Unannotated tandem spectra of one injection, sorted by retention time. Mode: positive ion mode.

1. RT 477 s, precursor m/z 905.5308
184.0543	38
249.1690	13
313.2605	66
314.2628	21
323.2103	32
390.0254	13
425.3531	15
561.4495	63
562.4477	43
651.3099	12
653.3129	45
654.3237	30
655.3274	45
657.3474	20
743.4717	18
902.6262	22
903.5988	13
905.5308	999

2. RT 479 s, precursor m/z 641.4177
262.2375	65
264.2542	75
280.2513	52
325.2033	67
338.1746	284
339.1792	98
340.1873	42
341.2007	35
355.1774	55
357.1920	62
500.4795	82
501.4868	35
502.4960	79
518.4895	111
519.4896	34
520.5051	95
639.4027	194
641.4178	999

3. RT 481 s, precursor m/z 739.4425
184.0510	999
185.0540	65
305.1965	70
313.2635	68
355.1756	53
361.2600	110
489.2410	149
490.2459	63
491.2583	118
736.4799	41
737.4633	99
739.4407	846

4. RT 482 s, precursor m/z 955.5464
131.0567	9
184.0505	8
285.2092	7
331.2147	14
347.0856	6
359.2477	10
491.2578	9
640.4014	6
653.3134	112
654.3194	25
655.3273	12
679.3331	25
705.3499	42
706.3531	9
793.4857	17
794.5004	8
953.5880	7
955.5468	999

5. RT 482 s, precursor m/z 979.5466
184.0513	6
347.0876	8
405.1290	10
677.3177	57
678.3189	24
679.3229	7
705.3500	41
706.3570	19
817.5002	13
818.4874	5
977.6124	7
979.5464	999

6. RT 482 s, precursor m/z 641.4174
186.0443	26
262.2369	77
264.2518	56
280.2488	56
324.1947	335
325.1990	130
338.1744	295
339.1801	106
341.1954	28
355.1784	49
357.1930	77
500.4781	93
501.4827	38
502.4926	82
518.4865	112
520.5040	79
639.4016	178
641.4174	999

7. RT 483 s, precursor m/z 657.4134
173.0319	88
310.1782	296
311.1826	165
325.2014	154
339.1824	999
340.1854	277
341.1974	492
342.2004	106
343.2147	257
355.1789	430
356.1818	131
357.1931	349
371.1734	253
372.1758	97
373.1903	214
654.5665	296
655.3967	805
657.4152	805

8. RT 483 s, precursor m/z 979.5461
184.0508	13
315.1823	7
339.1797	8
347.0861	7
405.1349	18
515.2525	11
660.4391	8
677.3155	80
678.3214	29
679.3303	8
705.3508	54
706.3575	21
707.3513	8
817.5119	12
975.6395	8
976.6282	7
977.5959	9
979.5461	999

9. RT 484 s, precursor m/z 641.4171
262.2381	56
264.2533	49
280.2516	35
324.1947	76
325.1998	59
338.1740	123
339.1812	60
341.2002	24
355.1777	72
357.1945	114
358.2004	27
500.4782	82
502.4945	66
518.4900	75
520.5043	81
638.3932	46
639.4042	143
641.4178	999

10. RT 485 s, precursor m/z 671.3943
186.0443	139
283.1166	87
311.1487	297
325.1297	999
326.1322	205
339.1455	243
339.1807	207
340.1872	99
341.1986	173
355.1763	275
356.1843	105
357.1919	75
371.1739	478
373.1876	70
528.5136	122
546.5205	107
669.4116	124
671.3948	263

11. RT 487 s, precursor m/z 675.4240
325.1304	194
339.1816	399
340.1881	332
341.1964	407
343.1785	208
343.2137	504
355.1798	411
356.1825	419
357.1942	421
359.2085	232
371.1756	386
373.1891	309
387.1676	265
529.5164	218
661.4100	206
672.3981	355
673.4138	999
675.4249	610

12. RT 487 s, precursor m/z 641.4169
262.2380	104
264.2529	67
280.2477	59
325.2015	57
337.1658	41
338.1747	322
339.1808	143
341.1987	40
355.1804	87
357.1938	131
371.1747	53
500.4808	123
501.4828	41
502.4961	165
518.4898	146
520.5048	85
639.4010	205
641.4191	999

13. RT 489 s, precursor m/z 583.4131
107.0534	592
119.0552	634
121.0714	700
131.0563	667
133.0726	672
143.0579	743
145.0743	844
147.0899	674
157.0762	999
159.0914	752
171.0929	859
173.1087	859
183.0943	618
197.1112	570
199.1264	890
209.1117	778
247.1334	551
333.2307	586

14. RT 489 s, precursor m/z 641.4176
262.2375	76
264.2547	71
280.2484	45
309.2057	25
325.1996	47
338.1743	135
339.1799	70
341.1966	32
355.1788	50
357.1927	101
500.4776	96
501.4800	27
502.4924	56
518.4885	106
519.4920	27
520.5093	44
639.4025	99
641.4178	999

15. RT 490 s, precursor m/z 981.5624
334.2320	5
347.0842	6
679.3320	68
680.3378	28
705.3513	26
706.3477	9
819.5038	11
820.5080	6
981.5621	999

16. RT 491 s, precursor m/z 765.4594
184.0508	298
185.0529	14
489.2413	153
490.2453	52
517.2734	136
518.2791	29
765.4582	999

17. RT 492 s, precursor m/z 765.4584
184.0506	670
185.0552	35
489.2409	164
490.2443	53
517.2740	130
518.2785	38
765.4581	999

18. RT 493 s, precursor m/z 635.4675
105.0380	254
107.0535	239
119.0552	309
121.0715	240
133.0725	266
145.0753	334
159.0924	367
161.1062	428
173.1097	289
175.1242	254
201.1411	264
241.1776	296
267.1945	297
285.2063	334
333.2300	999
334.2344	292
338.1757	246
635.4636	894

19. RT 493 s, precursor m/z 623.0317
289.9292	46
331.9418	75
351.9494	65
393.9635	156
413.9703	115
415.9673	90
455.9815	173
457.9799	47
475.9904	200
477.9848	307
478.9806	42
540.0036	836
541.0051	112
558.0150	273
623.0318	999

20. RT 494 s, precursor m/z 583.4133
119.0551	734
121.0710	555
133.0734	594
143.0588	423
145.0742	709
157.0755	999
159.0909	380
169.0776	449
171.0926	771
173.1087	869
183.0942	575
185.1096	447
195.0956	424
197.1107	631
199.1254	450
209.1118	768
221.1137	437
223.1300	406

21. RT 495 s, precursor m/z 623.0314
289.9279	68
290.9131	48
331.9423	116
351.9506	85
353.9469	48
393.9634	197
395.9577	44
413.9688	136
415.9665	131
455.9825	177
457.9776	48
475.9883	194
477.9857	333
478.9830	43
540.0031	930
541.0061	81
558.0140	282
623.0315	999

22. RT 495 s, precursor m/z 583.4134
119.0564	450
121.0722	852
133.0721	896
143.0587	452
145.0740	865
157.0763	999
171.0928	750
173.1084	706
183.0952	936
185.1080	505
197.1096	536
209.1118	693
221.1127	447
249.1441	562
261.1464	450
269.1625	507
275.1661	441
283.1893	548

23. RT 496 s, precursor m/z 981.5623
184.0488	9
339.1821	7
355.1766	5
373.1880	6
653.3198	17
654.3161	7
679.3404	39
680.3429	12
705.3461	7
706.3531	6
731.3668	35
732.3643	11
819.5045	7
820.5126	8
978.6177	7
979.5277	9
979.6193	13
981.5621	999

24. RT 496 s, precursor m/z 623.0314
289.9295	61
331.9406	95
333.9371	42
351.9506	62
353.9466	47
393.9638	186
395.9607	39
413.9694	116
415.9661	111
455.9825	184
457.9778	54
475.9890	167
477.9846	323
478.9849	43
540.0032	848
541.0078	103
558.0156	265
623.0312	999

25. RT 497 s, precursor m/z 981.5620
315.1796	7
653.3134	36
654.3248	13
679.3325	13
731.3652	49
732.3641	24
819.5032	16
820.5157	6
979.6078	6
981.5619	999

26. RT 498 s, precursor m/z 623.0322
289.9298	56
331.9429	95
351.9503	61
393.9636	179
413.9699	124
415.9660	122
455.9832	185
457.9786	49
475.9893	176
477.9844	347
478.9847	38
540.0041	873
541.0054	86
558.0147	265
623.0323	999

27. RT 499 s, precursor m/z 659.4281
327.1846	63
327.2201	51
339.1804	148
340.1873	63
341.1971	147
343.1778	172
343.2117	82
355.1772	234
356.1844	92
357.1920	229
358.1986	66
359.2079	53
371.1741	474
372.1771	135
373.1888	136
656.4199	135
657.4145	501
659.4292	999

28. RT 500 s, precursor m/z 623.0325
269.9212	41
289.9274	43
329.9445	40
331.9419	93
351.9491	53
393.9623	169
413.9703	112
415.9650	114
455.9821	138
457.9792	52
475.9882	165
477.9855	311
540.0033	858
541.0060	100
558.0146	259
623.0320	999

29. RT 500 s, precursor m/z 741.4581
135.0880	14
184.0513	225
215.1589	14
307.2153	38
313.2639	13
491.2584	271
492.2606	69
493.2690	11
738.5551	17
741.4581	999

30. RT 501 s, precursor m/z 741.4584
135.0890	23
147.0907	23
184.0508	512
215.1601	21
307.2151	45
313.2607	74
489.2381	27
491.2591	232
492.2609	60
493.2693	49
555.5016	31
559.4323	24
738.5482	24
741.4570	999

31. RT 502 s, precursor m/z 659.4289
325.1987	50
327.1832	82
339.1811	122
340.1877	54
341.1971	149
343.1770	114
343.2119	63
355.1782	205
356.1820	109
357.1928	180
359.2109	68
371.1743	333
372.1748	52
373.1871	106
389.1851	54
656.4168	119
657.4148	502
659.4284	999

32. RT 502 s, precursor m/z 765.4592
184.0509	999
185.0541	65
491.2571	69
515.2570	69
762.4869	83
763.4979	252
765.4595	393

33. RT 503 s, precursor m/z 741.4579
159.0911	13
184.0506	285
309.2277	16
313.2606	40
489.2415	105
490.2446	36
491.2550	30
493.2732	122
494.2741	39
559.4335	19
613.5543	16
614.5587	11
738.4713	13
738.5594	14
741.4581	999

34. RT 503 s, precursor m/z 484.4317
71.0487	52
81.0347	34
84.9926	625
85.9969	55
97.0704	26
144.0745	59
147.0526	29
159.0950	30
184.0520	44
264.3202	37
323.3195	47
341.1644	51
425.3569	107
426.3591	56
468.4298	29
481.3515	36
481.5623	29
484.4307	999

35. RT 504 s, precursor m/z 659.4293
310.1770	107
327.1440	107
339.1813	297
341.1984	318
343.1770	494
343.2102	159
344.1789	103
355.1782	482
356.1822	170
357.1951	300
359.2111	152
371.1746	513
372.1777	160
373.1882	185
389.1841	115
656.4134	160
657.4146	776
659.4279	999

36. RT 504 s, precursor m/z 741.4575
184.0503	478
185.0537	43
313.2605	32
355.1762	30
489.2411	165
490.2440	44
491.2544	28
493.2732	135
494.2801	51
738.5469	20
741.4578	999

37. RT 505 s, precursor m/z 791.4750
184.0509	230
185.0533	11
305.2010	10
338.3301	12
489.2420	226
490.2456	61
543.2898	82
544.2962	28
629.4113	9
731.4946	11
788.5679	13
789.5029	11
789.5773	18
791.4737	999

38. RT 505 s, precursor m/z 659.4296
310.1777	152
327.1815	148
338.1737	135
339.1821	544
340.1884	193
341.1985	432
343.1808	267
343.2089	244
355.1787	565
356.1824	235
357.1927	386
359.2093	161
371.1738	376
373.1901	310
389.1842	216
656.4073	242
657.4168	800
659.4276	999

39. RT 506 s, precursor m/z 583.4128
105.0374	550
107.0526	597
119.0550	748
121.0706	542
131.0578	621
133.0728	588
145.0745	999
157.0757	908
159.0927	656
171.0930	920
173.1084	839
183.0946	792
185.1104	499
197.1123	617
209.1120	708
221.1129	660
223.1283	580
249.1488	574

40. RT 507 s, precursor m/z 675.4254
313.1996	116
325.1292	261
339.1456	119
339.1812	332
340.1891	151
341.1983	551
343.2054	171
355.1776	349
356.1843	219
357.1928	290
371.1737	409
373.1888	208
387.1685	124
529.5150	139
547.5247	146
672.4003	556
673.4100	687
675.4258	999

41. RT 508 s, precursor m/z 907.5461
104.0752	6
313.2607	10
347.0854	6
651.2982	28
652.3049	9
659.3648	65
660.3641	19
745.4910	12
905.6080	5
907.5444	999

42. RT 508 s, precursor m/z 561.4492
119.0554	67
121.0712	103
131.0567	63
133.0733	247
135.0885	55
145.0743	78
147.0903	162
171.0923	68
185.1111	45
203.1579	80
213.1445	310
231.1557	256
232.1602	66
305.1991	174
306.2010	50
313.2608	999
314.2656	221
457.2870	83

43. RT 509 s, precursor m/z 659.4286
327.2168	141
338.1721	176
339.1830	574
340.1854	191
341.1982	525
343.1771	158
343.2127	223
355.1773	506
356.1811	230
357.1936	447
358.1986	147
371.1723	270
373.1898	209
389.1863	291
656.4055	293
656.5681	149
657.4175	789
659.4289	999

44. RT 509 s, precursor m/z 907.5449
104.0752	15
184.0499	15
313.2572	14
347.0852	8
651.2969	38
652.3060	16
659.3613	87
660.3660	31
698.4265	13
745.4863	15
746.4892	10
767.4725	41
768.4784	23
769.4740	6
904.7718	7
905.5303	7
905.6011	9
907.5447	999

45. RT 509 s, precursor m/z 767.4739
184.0505	245
185.0555	14
333.2298	16
491.2580	143
492.2609	40
517.2748	109
518.2779	40
765.5083	14
767.4733	999

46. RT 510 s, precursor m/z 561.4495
105.0371	135
119.0546	114
131.0561	176
133.0751	292
147.0895	211
171.0927	159
173.1052	129
213.1462	271
231.1574	274
282.2645	277
310.3011	214
313.2623	999
314.2632	227
347.2092	129
457.2852	138
459.3004	132
559.3835	289
559.5149	234

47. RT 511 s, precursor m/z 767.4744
133.0728	8
135.0887	11
161.1074	10
184.0509	109
243.0672	8
307.2141	11
331.2169	8
333.2313	22
469.2758	8
491.2582	174
492.2614	52
493.2634	10
517.2748	120
518.2787	38
519.2785	8
767.4737	999

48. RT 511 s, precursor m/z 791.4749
104.0740	6
161.1070	6
184.0506	72
185.0218	6
243.0655	20
333.2289	9
515.2587	141
516.2615	43
517.2739	136
518.2763	42
519.2785	10
788.5661	8
789.5262	8
791.4744	999

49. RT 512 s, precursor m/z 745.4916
119.0544	40
133.0736	48
135.0898	60
161.1069	62
175.1249	42
184.0509	999
185.0538	60
215.1614	51
241.1771	71
259.1889	54
307.2128	226
333.2315	170

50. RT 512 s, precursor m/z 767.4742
161.1066	23
184.0509	507
185.0533	27
333.2307	32
491.2574	203
492.2612	47
517.2745	182
518.2803	48
767.4735	999

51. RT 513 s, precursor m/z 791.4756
104.0740	25
132.0728	19
133.0726	16
184.0507	356
243.0688	22
338.3296	18
515.2572	168
516.2610	37
517.2736	137
518.2759	64
607.5009	15
731.4979	26
772.5788	17
788.5629	41
789.5184	27
791.4740	999

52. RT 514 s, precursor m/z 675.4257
163.0481	93
175.0861	95
232.1250	211
339.1815	86
340.1906	185
341.1971	112
343.1761	83
355.1778	999
356.1811	218
357.1878	99
371.1743	148
373.1883	67
449.2626	278
450.2637	97
547.5258	66
657.4108	80
673.4335	225
675.4270	250

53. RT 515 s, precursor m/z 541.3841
286.2246	91
311.2827	44
411.2794	47
439.2753	999
440.2799	264
441.2813	59
539.2899	82
541.3839	126

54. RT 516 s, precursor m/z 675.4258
175.0857	207
232.1256	222
339.1815	211
340.1894	274
341.1960	229
343.1774	206
355.1787	999
356.1815	291
357.1896	159
371.1729	222
373.1869	108
449.2615	308
450.2641	112
529.5150	111
547.5234	142
672.4234	150
673.4439	350
675.4261	367

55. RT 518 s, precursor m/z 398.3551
72.0062	104
142.0951	999
143.0992	53
160.1081	439

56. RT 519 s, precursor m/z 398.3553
72.0064	118
95.0532	42
97.0311	42
135.0878	51
142.0950	999
160.1087	376
161.1075	64
213.1384	44

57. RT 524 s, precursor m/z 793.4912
135.0894	10
184.0507	217
307.2116	10
331.2166	9
491.2565	168
492.2603	55
517.2747	36
518.2789	11
543.2906	74
544.2938	27
790.5861	67
791.5841	31
793.4904	999

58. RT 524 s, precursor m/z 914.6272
179.1567	246
257.2102	999
258.2141	252
274.2383	409
275.2232	381
280.2490	948
292.2501	196
376.3126	417
394.3233	534
536.4811	308
554.4905	796
555.4956	352
556.5048	254
572.5023	866
573.5057	344
734.5582	316
896.6189	306
911.5648	211

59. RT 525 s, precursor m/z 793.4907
184.0509	754
185.0531	31
491.2583	165
492.2612	49
517.2729	90
543.2930	76
790.5892	127
791.5874	84
793.4901	999

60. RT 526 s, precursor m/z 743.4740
184.0509	999
185.0542	57
491.2588	110
493.2727	63
743.4740	643

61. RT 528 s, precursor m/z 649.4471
119.0569	127
121.0724	133
133.0721	158
135.0518	145
159.0918	133
171.0928	134
265.2549	223
276.2552	127
313.1703	134
331.1778	140
503.5005	285
521.5081	375
522.5205	858
523.5244	247
524.5303	136
646.4360	380
647.4313	999
649.4404	208

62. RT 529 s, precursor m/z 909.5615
104.0748	5
313.2613	11
314.2617	5
497.3064	6
653.3148	22
654.3214	8
659.3632	61
660.3717	21
747.5017	8
909.5606	999

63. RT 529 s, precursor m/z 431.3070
159.0890	69
161.1073	30
165.0669	151
175.0900	53
177.0688	33
184.0505	64
212.1342	34
252.8624	36
379.3342	67
428.3604	36
431.3058	999

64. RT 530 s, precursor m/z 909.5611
313.2639	8
653.3161	35
654.3212	9
659.3622	75
660.3683	22
661.3683	7
747.5075	13
748.5067	8
909.5607	999

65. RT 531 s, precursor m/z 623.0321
289.9308	44
331.9424	91
351.9507	68
393.9627	156
413.9692	125
415.9663	119
455.9821	136
457.9773	40
475.9895	155
477.9843	310
478.9845	37
540.0038	889
541.0070	100
558.0143	295
623.0313	999

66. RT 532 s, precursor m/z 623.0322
125.9621	37
289.9295	59
331.9432	106
351.9494	58
353.9454	40
373.9559	37
393.9622	183
395.9585	39
413.9695	126
415.9649	108
455.9820	178
457.9782	45
475.9897	199
477.9838	312
540.0031	858
541.0054	94
558.0151	274
623.0313	999

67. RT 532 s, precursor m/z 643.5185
262.2371	668
263.2403	133
264.2515	60
280.2485	295
281.2540	76
325.2001	56
339.1810	71
355.1780	47
371.1736	45
500.4785	986
501.4814	387
502.4878	125
518.4901	999
519.4930	376
520.5004	123
640.5178	79
641.4191	147
643.5240	80

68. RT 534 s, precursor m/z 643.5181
262.2375	638
263.2405	153
280.2497	220
281.2520	45
334.2990	46
500.4792	944
501.4832	359
502.4871	68
518.4902	999
519.4937	367
520.4974	89
641.4193	50

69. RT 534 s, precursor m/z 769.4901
184.0508	219
309.2283	11
493.2737	120
494.2762	34
495.2833	9
517.2739	128
518.2769	44
625.5178	18
626.5179	9
769.4896	999

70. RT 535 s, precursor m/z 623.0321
262.2379	43
289.9306	36
331.9429	95
351.9518	67
393.9629	174
413.9696	106
415.9647	96
455.9828	153
457.9778	39
475.9900	174
477.9853	318
540.0031	799
541.0051	81
558.0146	269
623.0314	999

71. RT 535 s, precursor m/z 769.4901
184.0505	818
185.0542	38
493.2738	107
517.2729	145
518.2799	55
625.5212	69
626.5244	35
769.4899	999

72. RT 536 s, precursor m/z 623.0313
262.2372	69
289.9297	47
290.9135	41
331.9427	70
351.9500	73
353.9451	37
393.9634	153
413.9697	95
415.9659	112
455.9820	143
457.9751	37
475.9896	186
477.9853	310
540.0027	766
541.0072	94
558.0151	256
623.0319	999

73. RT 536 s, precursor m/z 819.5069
104.0749	207
132.0731	106
184.0509	200
517.2770	77
524.1982	42
687.4813	40
798.5912	270
799.5933	189
816.6021	999
817.6054	658
819.5056	742

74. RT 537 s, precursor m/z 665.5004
129.9736	171
147.9868	837
165.0666	56
333.1949	82
538.5163	138
539.5183	57
540.4727	824
541.4769	331
542.4758	41
558.4839	944
559.4890	340
560.4888	64
665.5013	999

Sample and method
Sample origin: Sarcophyton glaucum
Mass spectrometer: maXis
Study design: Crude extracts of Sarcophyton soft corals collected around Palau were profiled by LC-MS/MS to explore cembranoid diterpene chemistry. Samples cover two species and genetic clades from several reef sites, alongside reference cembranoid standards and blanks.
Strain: S. glaucum clade D
Method: C18 reverse phase, ESI positive, maXis
Material: soft coral crude extract
Latitude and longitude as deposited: 7.83 N, 134.52 E
Extract: dichloromethane-methanol (1:1)
Title: Sarcophyton coral samples from Palau
